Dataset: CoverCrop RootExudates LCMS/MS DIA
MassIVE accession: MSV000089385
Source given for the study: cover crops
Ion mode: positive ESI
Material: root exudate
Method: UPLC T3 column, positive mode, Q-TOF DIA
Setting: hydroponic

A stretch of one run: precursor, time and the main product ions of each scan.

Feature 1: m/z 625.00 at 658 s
{(485.113,999)|(443.334,686)|(487.360,586)|(531.387,393)|(486.113,390)|(575.414,286)|(487.111,272)|(399.309,270)|(619.439,183)|(368.426,171)|(444.338,146)|(279.094,134)|(488.365,127)|(281.052,126)|(201.047,116)|(341.018,102)|(385.179,101)|(532.391,96)|(133.086,95)|(515.357,92)|(207.033,90)|(98.962,86)}

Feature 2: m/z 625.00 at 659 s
{(485.113,999)|(443.334,720)|(487.361,654)|(531.387,432)|(486.114,408)|(575.413,308)|(399.308,295)|(487.113,267)|(619.440,250)|(368.425,182)|(444.338,144)|(488.365,135)|(201.046,135)|(385.179,134)|(98.962,127)|(133.086,116)|(279.093,113)|(281.052,109)|(532.391,105)|(341.019,105)|(207.033,105)|(262.160,92)}

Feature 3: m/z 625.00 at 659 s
{(485.113,999)|(443.335,875)|(487.361,813)|(531.388,592)|(486.115,413)|(575.414,403)|(399.308,375)|(619.440,286)|(487.112,252)|(368.426,249)|(201.046,194)|(279.094,182)|(385.179,177)|(444.339,175)|(488.365,174)|(133.087,162)|(98.962,161)|(262.160,149)|(532.393,135)|(567.351,126)|(355.283,109)|(281.051,107)}

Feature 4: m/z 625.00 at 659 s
{(443.335,999)|(487.361,882)|(485.113,832)|(531.387,676)|(575.413,462)|(399.308,449)|(619.440,348)|(486.113,304)|(368.426,284)|(279.094,278)|(201.047,275)|(262.160,230)|(98.962,209)|(567.351,208)|(385.178,203)|(487.113,200)|(444.338,186)|(488.364,186)|(133.087,174)|(532.392,158)|(100.076,134)|(355.282,129)}

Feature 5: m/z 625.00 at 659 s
{(443.335,999)|(487.361,954)|(531.387,709)|(485.113,594)|(575.413,500)|(399.309,491)|(619.440,369)|(567.351,362)|(368.425,320)|(279.093,301)|(201.047,287)|(385.180,266)|(262.159,248)|(98.962,238)|(486.114,229)|(488.364,226)|(444.337,210)|(133.087,185)|(355.283,172)|(532.391,151)|(487.113,143)|(576.418,125)}

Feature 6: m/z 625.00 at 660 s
{(443.335,999)|(487.360,927)|(531.387,694)|(399.309,551)|(575.414,504)|(567.351,488)|(485.113,350)|(619.440,340)|(279.094,337)|(368.427,335)|(201.047,322)|(98.962,270)|(385.178,266)|(262.159,241)|(444.339,211)|(355.283,203)|(488.364,200)|(100.076,168)|(133.087,164)|(568.355,145)|(532.391,141)|(124.087,135)}

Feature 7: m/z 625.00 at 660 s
{(443.335,999)|(487.361,866)|(567.351,659)|(531.387,620)|(399.308,558)|(575.413,425)|(201.047,373)|(279.094,358)|(619.440,353)|(368.426,329)|(98.962,299)|(385.179,281)|(355.283,270)|(262.160,242)|(100.076,206)|(488.365,202)|(444.339,177)|(568.354,173)|(133.087,167)|(485.113,156)|(532.392,138)|(124.087,136)}

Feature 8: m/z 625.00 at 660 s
{(443.335,999)|(487.361,836)|(567.352,810)|(399.309,598)|(531.387,585)|(575.414,459)|(279.094,431)|(355.283,390)|(368.426,338)|(385.179,334)|(98.962,322)|(201.047,320)|(619.441,291)|(444.339,223)|(100.076,208)|(568.355,201)|(262.160,196)|(573.490,154)|(488.365,152)|(532.396,149)|(133.087,149)|(124.087,143)}

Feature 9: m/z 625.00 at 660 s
{(443.334,999)|(567.351,823)|(487.360,772)|(399.309,592)|(531.386,546)|(355.283,480)|(201.047,439)|(575.413,404)|(279.094,385)|(385.179,382)|(368.426,368)|(98.961,356)|(619.439,259)|(100.076,234)|(568.354,226)|(488.366,190)|(444.339,177)|(573.489,153)|(133.086,146)|(100.958,143)|(262.161,142)|(124.087,142)}

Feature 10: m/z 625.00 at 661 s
{(443.334,999)|(567.352,822)|(487.361,798)|(355.282,645)|(399.309,617)|(531.387,514)|(279.094,457)|(201.047,427)|(98.962,419)|(368.425,403)|(385.179,331)|(575.414,327)|(619.441,258)|(100.076,253)|(444.339,187)|(568.355,186)|(573.488,158)|(124.087,153)|(488.364,152)|(374.304,133)|(479.264,123)|(301.076,120)}

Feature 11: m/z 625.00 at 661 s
{(443.334,999)|(487.361,752)|(355.283,679)|(567.352,622)|(399.308,593)|(279.095,485)|(531.387,468)|(201.047,408)|(385.178,383)|(98.962,355)|(575.413,351)|(368.426,323)|(100.076,272)|(619.440,213)|(444.339,203)|(374.304,170)|(124.088,170)|(488.365,168)|(573.489,168)|(568.354,163)|(133.086,152)|(427.246,146)}

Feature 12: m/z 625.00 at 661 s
{(443.334,999)|(487.361,740)|(355.282,733)|(399.309,661)|(201.047,519)|(531.388,496)|(279.094,442)|(567.352,442)|(385.178,380)|(98.961,362)|(575.414,322)|(368.425,317)|(100.077,278)|(427.246,234)|(619.442,229)|(444.340,188)|(374.304,171)|(573.489,164)|(124.087,162)|(133.086,144)|(305.245,131)|(488.363,126)}

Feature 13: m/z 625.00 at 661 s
{(443.334,999)|(487.360,758)|(399.309,756)|(355.283,640)|(531.388,452)|(279.094,446)|(98.962,420)|(385.179,416)|(201.047,407)|(427.246,351)|(567.351,316)|(100.076,291)|(575.413,287)|(368.426,264)|(619.439,196)|(444.339,191)|(374.304,183)|(573.487,161)|(124.087,160)|(267.000,155)|(305.245,148)|(488.365,143)}

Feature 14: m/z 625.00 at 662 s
{(443.335,999)|(399.309,882)|(487.362,691)|(355.282,611)|(279.094,472)|(427.246,440)|(531.388,416)|(201.047,404)|(385.179,376)|(98.962,375)|(575.415,282)|(368.425,277)|(100.076,242)|(267.001,221)|(355.072,202)|(573.490,191)|(567.351,179)|(444.336,176)|(124.087,175)|(619.444,169)|(133.087,169)|(374.304,168)}

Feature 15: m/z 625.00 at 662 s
{(443.334,999)|(399.308,983)|(487.361,701)|(427.246,570)|(355.282,508)|(279.094,457)|(201.047,445)|(531.387,442)|(385.180,407)|(98.962,376)|(368.425,280)|(575.416,270)|(267.000,239)|(100.076,229)|(355.071,211)|(400.313,195)|(444.337,192)|(256.264,191)|(619.441,174)|(124.087,169)|(488.365,167)|(573.490,164)}

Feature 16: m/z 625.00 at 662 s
{(399.309,999)|(443.335,998)|(487.362,597)|(427.246,481)|(355.283,384)|(201.048,378)|(531.388,365)|(279.094,340)|(98.962,331)|(385.179,309)|(256.264,252)|(368.427,252)|(575.413,240)|(100.076,206)|(267.000,205)|(444.339,204)|(355.071,202)|(400.312,196)|(619.442,162)|(573.491,161)|(133.088,157)|(305.247,149)}

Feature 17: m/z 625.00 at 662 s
{(443.335,999)|(399.308,938)|(487.361,549)|(279.095,423)|(427.246,396)|(201.047,383)|(256.264,357)|(531.388,324)|(98.962,309)|(385.179,297)|(355.282,254)|(368.426,220)|(575.413,195)|(100.076,191)|(267.000,171)|(444.338,171)|(400.313,158)|(355.070,155)|(619.440,148)|(573.488,144)|(133.086,130)|(488.365,130)}

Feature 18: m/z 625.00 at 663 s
{(443.335,999)|(399.308,914)|(487.360,562)|(256.264,445)|(279.094,324)|(201.046,321)|(531.388,314)|(427.246,278)|(98.962,273)|(385.179,267)|(355.282,229)|(444.339,225)|(575.414,202)|(368.425,199)|(100.076,188)|(400.313,177)|(619.440,142)|(573.490,136)|(488.365,134)|(267.001,118)|(124.087,112)|(133.086,109)}

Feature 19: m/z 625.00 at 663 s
{(443.334,999)|(399.308,738)|(487.361,614)|(256.264,534)|(531.388,338)|(279.094,308)|(201.047,294)|(98.962,239)|(385.180,238)|(575.416,220)|(444.337,206)|(427.247,195)|(619.439,185)|(355.283,178)|(368.426,168)|(100.076,162)|(400.314,136)|(488.367,131)|(573.490,130)|(133.087,104)|(257.267,86)|(124.086,85)}

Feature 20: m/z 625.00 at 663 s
{(443.334,999)|(399.309,655)|(487.361,649)|(256.264,590)|(531.388,371)|(279.094,305)|(201.047,299)|(575.414,275)|(619.441,240)|(98.962,221)|(444.338,200)|(385.180,195)|(355.283,159)|(368.427,155)|(488.365,153)|(100.076,146)|(133.087,120)|(400.313,116)|(573.488,108)|(427.246,97)|(124.088,94)|(100.957,93)}

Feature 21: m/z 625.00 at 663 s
{(443.334,999)|(487.361,779)|(256.264,605)|(399.309,596)|(531.388,475)|(575.412,350)|(619.441,302)|(201.047,267)|(279.094,256)|(444.339,215)|(98.961,210)|(385.179,200)|(100.076,175)|(488.365,173)|(355.282,146)|(368.426,129)|(133.086,126)|(573.489,119)|(532.394,100)|(591.387,99)|(124.088,97)|(301.076,94)}

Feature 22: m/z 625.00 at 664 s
{(443.335,999)|(487.361,784)|(531.388,539)|(256.264,499)|(399.309,482)|(575.414,411)|(619.440,341)|(201.047,296)|(279.094,290)|(98.962,222)|(385.180,212)|(444.338,197)|(488.366,193)|(100.076,161)|(133.087,149)|(368.427,122)|(532.392,122)|(576.418,109)|(573.490,106)|(355.284,103)|(124.087,102)|(400.313,91)}

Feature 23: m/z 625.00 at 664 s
{(443.334,999)|(487.361,914)|(531.387,627)|(575.414,513)|(256.264,436)|(619.440,431)|(399.309,383)|(279.094,353)|(201.047,350)|(98.962,224)|(385.179,210)|(444.339,183)|(488.365,179)|(133.087,148)|(532.392,148)|(100.076,147)|(368.426,130)|(620.445,115)|(355.281,115)|(576.417,113)|(124.087,106)|(573.490,105)}

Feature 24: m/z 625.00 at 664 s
{(487.362,999)|(443.335,969)|(531.388,768)|(575.414,648)|(619.439,538)|(399.310,433)|(201.047,359)|(279.095,356)|(256.264,315)|(98.962,237)|(385.180,220)|(488.366,220)|(100.076,200)|(576.418,185)|(444.339,182)|(532.392,170)|(620.445,169)|(133.086,162)|(573.489,148)|(368.427,147)|(124.087,132)|(355.283,128)}

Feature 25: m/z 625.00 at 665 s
{(487.361,999)|(443.335,907)|(531.387,819)|(575.413,688)|(619.440,552)|(279.095,400)|(399.308,385)|(201.047,350)|(98.962,299)|(100.076,239)|(256.265,215)|(385.178,205)|(488.365,185)|(444.338,184)|(532.392,179)|(576.419,158)|(620.445,155)|(573.488,154)|(368.425,153)|(133.086,152)|(124.088,144)|(355.282,141)}

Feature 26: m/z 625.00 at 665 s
{(487.361,999)|(443.335,953)|(531.388,842)|(575.414,746)|(619.439,583)|(279.095,455)|(201.047,404)|(399.308,401)|(98.962,369)|(100.076,249)|(532.393,220)|(385.179,206)|(496.331,200)|(576.419,192)|(488.365,191)|(368.426,178)|(133.087,178)|(573.488,176)|(374.303,176)|(355.284,170)|(95.087,167)|(124.087,161)}

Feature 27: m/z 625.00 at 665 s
{(487.361,999)|(443.335,980)|(531.386,866)|(575.414,745)|(619.440,606)|(279.093,530)|(201.047,497)|(399.308,478)|(98.962,419)|(100.076,399)|(385.179,276)|(374.304,256)|(95.086,242)|(355.283,229)|(496.329,227)|(573.487,225)|(135.118,218)|(488.365,217)|(532.391,216)|(282.279,214)|(368.427,212)|(444.340,209)}

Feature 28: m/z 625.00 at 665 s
{(443.334,999)|(487.362,925)|(531.388,753)|(575.414,717)|(201.047,675)|(279.094,656)|(619.439,530)|(399.310,527)|(98.962,465)|(100.076,422)|(282.280,387)|(95.086,370)|(496.330,321)|(135.117,314)|(385.179,294)|(109.102,271)|(121.102,268)|(97.102,267)|(573.489,254)|(355.284,249)|(374.304,245)|(107.086,234)}

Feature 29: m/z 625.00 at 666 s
{(443.335,999)|(487.361,812)|(531.387,723)|(282.281,594)|(279.094,562)|(575.414,548)|(100.076,518)|(201.046,494)|(95.086,485)|(98.962,479)|(399.308,464)|(135.117,441)|(97.101,438)|(619.442,425)|(121.102,424)|(83.086,394)|(247.242,389)|(496.331,360)|(355.283,339)|(107.086,322)|(149.133,321)|(573.489,317)}

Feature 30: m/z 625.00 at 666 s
{(487.361,999)|(443.335,979)|(282.280,960)|(135.117,752)|(279.094,742)|(201.046,721)|(100.076,716)|(95.086,671)|(531.387,658)|(97.101,645)|(98.962,614)|(247.243,601)|(121.102,591)|(83.086,588)|(575.414,580)|(399.307,519)|(107.086,503)|(93.070,489)|(149.133,464)|(109.101,446)|(81.070,440)|(265.254,424)}

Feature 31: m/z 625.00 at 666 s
{(443.335,999)|(282.279,901)|(201.047,810)|(279.095,797)|(487.360,794)|(135.117,750)|(95.086,709)|(97.101,689)|(100.076,666)|(121.102,657)|(247.243,614)|(83.086,594)|(107.086,529)|(93.071,527)|(98.962,519)|(81.071,514)|(531.386,511)|(399.309,503)|(496.330,493)|(149.133,489)|(109.102,487)|(265.254,458)}

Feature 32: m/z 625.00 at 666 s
{(282.280,999)|(443.334,924)|(487.361,797)|(135.117,770)|(279.094,749)|(97.102,748)|(201.047,738)|(95.086,737)|(100.076,718)|(247.243,646)|(121.101,636)|(83.086,623)|(496.328,584)|(98.962,562)|(531.388,552)|(265.253,515)|(81.070,496)|(399.309,487)|(107.086,471)|(149.133,463)|(93.070,445)|(109.102,444)}

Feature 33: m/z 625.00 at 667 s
{(279.094,999)|(443.335,955)|(201.047,891)|(282.280,886)|(95.086,759)|(487.362,734)|(100.076,700)|(121.102,666)|(496.329,659)|(98.962,638)|(97.101,636)|(135.117,634)|(83.086,585)|(247.243,574)|(531.388,546)|(399.308,500)|(265.254,487)|(107.086,471)|(81.070,451)|(109.102,447)|(355.283,436)|(93.070,434)}

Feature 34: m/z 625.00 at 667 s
{(443.334,999)|(201.047,928)|(279.094,844)|(496.329,814)|(487.361,788)|(100.076,726)|(98.962,715)|(282.279,698)|(95.086,645)|(399.310,562)|(135.117,556)|(97.102,537)|(355.283,515)|(531.388,512)|(247.243,491)|(496.832,479)|(121.101,433)|(573.488,410)|(567.351,409)|(83.087,395)|(109.102,391)|(81.070,377)}

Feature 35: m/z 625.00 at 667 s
{(279.094,999)|(443.336,988)|(496.330,916)|(201.047,899)|(100.076,698)|(487.361,692)|(98.962,667)|(399.310,541)|(282.280,494)|(531.389,493)|(496.832,475)|(573.491,469)|(95.086,455)|(124.088,408)|(355.282,401)|(567.352,389)|(83.086,367)|(97.102,340)|(135.117,332)|(247.243,310)|(121.102,299)|(81.071,299)}

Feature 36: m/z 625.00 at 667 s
{(496.330,999)|(443.334,969)|(201.047,836)|(279.094,818)|(487.361,706)|(98.962,682)|(100.076,622)|(399.309,537)|(496.831,497)|(355.283,471)|(531.387,455)|(573.489,411)|(567.351,319)|(124.088,309)|(95.086,301)|(267.001,286)|(575.414,277)|(591.387,257)|(368.426,239)|(282.280,234)|(100.958,219)|(301.076,210)}

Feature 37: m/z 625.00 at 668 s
{(496.330,999)|(443.336,859)|(201.047,836)|(279.094,748)|(487.362,605)|(98.962,603)|(496.832,547)|(100.076,542)|(267.000,485)|(399.309,438)|(355.071,425)|(573.487,416)|(355.283,414)|(124.088,324)|(531.390,301)|(591.385,239)|(368.426,224)|(301.076,221)|(575.413,209)|(100.958,197)|(95.085,197)|(124.966,192)}

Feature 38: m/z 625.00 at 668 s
{(496.330,999)|(279.094,953)|(201.047,921)|(443.335,787)|(267.000,733)|(355.071,676)|(98.962,617)|(487.360,565)|(496.830,486)|(100.076,457)|(399.310,441)|(573.486,371)|(355.282,355)|(531.387,321)|(301.076,259)|(124.088,255)|(591.388,247)|(575.414,218)|(356.072,196)|(368.428,193)|(100.958,179)|(497.334,176)}

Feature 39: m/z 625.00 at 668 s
{(496.329,999)|(266.999,976)|(355.071,924)|(443.335,728)|(201.047,724)|(279.094,704)|(487.361,535)|(98.962,517)|(496.832,468)|(399.308,418)|(100.076,382)|(573.491,353)|(531.389,293)|(356.071,275)|(124.088,274)|(355.282,266)|(301.076,206)|(100.958,205)|(575.415,196)|(368.426,186)|(95.086,175)|(591.390,171)}

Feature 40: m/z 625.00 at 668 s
{(267.000,999)|(355.070,947)|(496.329,858)|(201.047,726)|(279.094,611)|(443.334,596)|(98.961,439)|(496.831,434)|(487.361,401)|(100.076,364)|(573.490,341)|(399.309,335)|(531.388,255)|(356.072,228)|(124.088,220)|(355.283,184)|(301.078,177)|(368.427,175)|(268.000,169)|(575.414,168)|(591.386,162)|(73.047,147)}

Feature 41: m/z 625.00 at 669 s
{(267.000,999)|(355.071,813)|(496.330,674)|(279.094,507)|(201.047,503)|(443.335,464)|(487.361,336)|(496.831,329)|(98.962,321)|(100.076,284)|(356.072,271)|(399.309,270)|(573.490,252)|(124.088,167)|(268.994,153)|(301.076,152)|(531.388,149)|(591.386,145)|(355.282,144)|(368.426,144)|(268.000,140)|(100.958,137)}

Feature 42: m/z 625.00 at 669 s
{(267.000,999)|(496.329,857)|(355.071,850)|(279.094,615)|(201.046,559)|(443.335,540)|(496.831,398)|(98.962,397)|(487.361,359)|(399.309,321)|(100.076,291)|(573.488,279)|(356.071,274)|(124.088,226)|(268.000,211)|(531.387,191)|(376.319,188)|(301.076,178)|(357.069,151)|(268.994,142)|(591.389,140)|(497.333,130)}

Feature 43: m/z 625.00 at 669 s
{(266.999,999)|(496.328,946)|(355.070,944)|(279.094,744)|(201.047,627)|(443.335,614)|(496.831,484)|(98.962,440)|(487.362,424)|(100.076,387)|(573.488,360)|(399.309,345)|(356.071,296)|(376.320,296)|(531.388,228)|(124.088,216)|(268.001,200)|(301.075,200)|(100.957,174)|(268.996,159)|(124.965,158)|(368.426,155)}

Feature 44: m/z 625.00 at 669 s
{(496.330,999)|(201.047,690)|(266.999,678)|(279.095,670)|(355.070,587)|(443.335,547)|(496.831,470)|(98.961,458)|(487.361,403)|(100.076,396)|(573.488,387)|(399.310,320)|(376.320,266)|(124.087,195)|(531.388,190)|(301.077,179)|(356.071,163)|(368.427,151)|(575.415,150)|(124.965,147)|(497.334,146)|(100.958,144)}

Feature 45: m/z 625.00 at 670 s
{(496.330,999)|(279.094,823)|(201.047,775)|(443.335,638)|(496.830,522)|(98.962,472)|(355.071,432)|(267.000,419)|(100.076,414)|(487.361,381)|(399.310,370)|(573.487,369)|(376.319,262)|(531.391,246)|(124.088,221)|(301.076,204)|(368.427,185)|(444.338,167)|(591.389,158)|(69.994,155)|(497.335,145)|(575.413,142)}

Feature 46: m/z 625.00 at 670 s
{(496.330,999)|(201.047,694)|(279.095,683)|(443.334,525)|(496.830,504)|(98.962,497)|(100.076,395)|(487.361,379)|(399.309,322)|(573.486,317)|(266.999,238)|(124.088,233)|(355.071,227)|(376.318,202)|(301.075,192)|(100.957,163)|(591.388,163)|(575.415,162)|(497.330,162)|(531.386,157)|(69.995,147)|(124.965,131)}

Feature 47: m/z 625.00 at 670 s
{(496.329,999)|(201.048,687)|(279.094,681)|(443.335,519)|(496.831,466)|(98.962,466)|(100.076,403)|(487.363,391)|(573.489,344)|(399.308,259)|(124.088,258)|(531.388,209)|(301.077,170)|(497.333,169)|(575.417,166)|(376.319,159)|(124.966,142)|(100.956,134)|(368.428,132)|(133.087,122)|(479.267,120)|(574.493,119)}

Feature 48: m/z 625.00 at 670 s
{(496.330,999)|(279.094,742)|(201.047,688)|(443.335,490)|(98.962,460)|(496.832,453)|(573.488,411)|(487.364,387)|(100.076,381)|(399.309,330)|(124.087,207)|(531.388,198)|(301.076,194)|(100.957,176)|(591.387,152)|(69.994,143)|(497.331,143)|(124.965,142)|(95.087,141)|(229.143,124)|(84.961,124)|(575.417,122)}

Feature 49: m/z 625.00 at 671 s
{(496.330,999)|(279.094,715)|(443.336,594)|(201.047,594)|(98.962,521)|(496.831,474)|(487.361,443)|(100.076,435)|(399.310,356)|(573.489,349)|(124.087,275)|(100.958,211)|(531.389,195)|(301.076,186)|(124.966,169)|(95.086,158)|(575.414,147)|(229.143,147)|(133.086,146)|(84.960,146)|(368.427,143)|(574.492,137)}

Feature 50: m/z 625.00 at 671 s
{(496.329,999)|(279.095,749)|(201.047,698)|(443.336,549)|(496.832,493)|(98.962,474)|(100.076,420)|(487.363,397)|(399.310,370)|(573.488,365)|(124.088,312)|(531.390,240)|(301.076,210)|(124.965,165)|(497.333,162)|(376.319,158)|(100.958,151)|(575.415,149)|(229.144,148)|(368.427,145)|(385.180,143)|(429.319,140)}

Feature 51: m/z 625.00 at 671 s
{(496.329,999)|(201.047,899)|(279.093,846)|(443.336,561)|(98.962,536)|(496.832,480)|(100.076,446)|(487.360,381)|(573.488,373)|(399.309,318)|(124.087,299)|(376.318,246)|(531.387,224)|(301.075,199)|(95.087,180)|(385.179,162)|(497.331,154)|(591.388,150)|(429.319,150)|(100.957,147)|(69.994,133)|(575.413,131)}

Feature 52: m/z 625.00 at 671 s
{(496.329,999)|(279.095,796)|(201.047,788)|(443.336,663)|(98.962,559)|(496.832,452)|(573.491,438)|(100.076,424)|(487.362,416)|(376.320,363)|(399.310,360)|(124.087,259)|(531.389,239)|(270.282,219)|(301.077,216)|(385.179,205)|(591.389,185)|(429.322,180)|(100.958,177)|(95.085,176)|(69.994,168)|(368.426,152)}

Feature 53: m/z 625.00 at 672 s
{(496.330,999)|(201.047,766)|(279.094,746)|(98.962,589)|(443.335,566)|(100.076,517)|(487.362,509)|(496.833,479)|(376.319,429)|(573.488,412)|(270.282,410)|(399.310,370)|(124.088,332)|(531.387,237)|(385.178,223)|(301.077,220)|(95.086,192)|(133.088,183)|(100.957,177)|(574.495,176)|(124.966,173)|(69.994,167)}

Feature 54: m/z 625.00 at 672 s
{(496.329,999)|(279.095,896)|(201.047,808)|(443.335,667)|(98.962,587)|(496.831,568)|(100.077,536)|(573.489,474)|(376.318,463)|(487.362,454)|(399.309,421)|(270.280,407)|(124.088,328)|(385.181,292)|(531.387,249)|(301.076,237)|(591.388,197)|(574.494,185)|(575.416,185)|(100.958,184)|(497.336,176)|(95.086,171)}

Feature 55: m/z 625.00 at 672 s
{(496.329,999)|(279.094,975)|(201.046,888)|(443.335,645)|(100.076,603)|(98.962,545)|(496.832,428)|(573.488,427)|(487.362,421)|(399.308,412)|(270.280,350)|(376.320,344)|(385.178,309)|(301.076,257)|(124.087,235)|(95.086,213)|(531.388,204)|(280.097,165)|(591.389,165)|(100.957,160)|(69.994,159)|(574.493,151)}

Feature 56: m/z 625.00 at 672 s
{(496.330,999)|(279.095,914)|(201.047,832)|(443.335,740)|(98.962,729)|(100.076,571)|(487.361,567)|(496.834,544)|(385.181,481)|(399.310,466)|(573.487,414)|(270.279,361)|(124.087,355)|(531.389,327)|(100.958,323)|(376.320,302)|(301.076,279)|(95.086,244)|(497.333,223)|(69.996,211)|(574.492,194)|(575.415,188)}

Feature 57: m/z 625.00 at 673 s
{(496.330,999)|(279.095,949)|(201.047,912)|(443.334,691)|(98.962,616)|(573.490,612)|(100.076,593)|(487.361,525)|(399.309,450)|(496.832,434)|(385.180,387)|(270.281,338)|(124.087,331)|(531.389,290)|(276.175,246)|(301.077,241)|(100.957,238)|(95.086,235)|(376.319,203)|(575.417,201)|(69.994,186)|(368.426,175)}

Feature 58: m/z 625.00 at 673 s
{(201.047,999)|(496.331,982)|(279.094,943)|(443.335,795)|(98.961,690)|(100.076,548)|(573.487,537)|(487.362,468)|(385.181,448)|(496.831,424)|(399.309,388)|(276.175,326)|(124.087,320)|(531.387,260)|(301.077,260)|(95.086,258)|(270.280,231)|(100.957,210)|(591.387,197)|(575.414,189)|(574.492,181)|(109.102,178)}

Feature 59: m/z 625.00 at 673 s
{(279.095,999)|(201.047,906)|(496.331,867)|(443.335,708)|(98.962,641)|(573.489,546)|(100.076,537)|(487.363,496)|(276.175,447)|(385.180,427)|(496.832,382)|(399.309,381)|(124.088,359)|(531.388,249)|(301.077,222)|(95.086,208)|(100.957,194)|(495.324,180)|(575.415,173)|(124.965,167)|(280.099,166)|(429.320,162)}

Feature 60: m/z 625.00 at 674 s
{(279.094,999)|(201.047,877)|(496.329,709)|(443.335,659)|(98.962,587)|(100.077,558)|(276.176,507)|(573.490,491)|(385.180,491)|(487.362,409)|(399.310,405)|(496.832,327)|(301.076,318)|(124.088,300)|(531.388,249)|(95.086,246)|(100.958,184)|(69.995,182)|(591.385,161)|(81.071,160)|(574.494,157)|(368.429,154)}
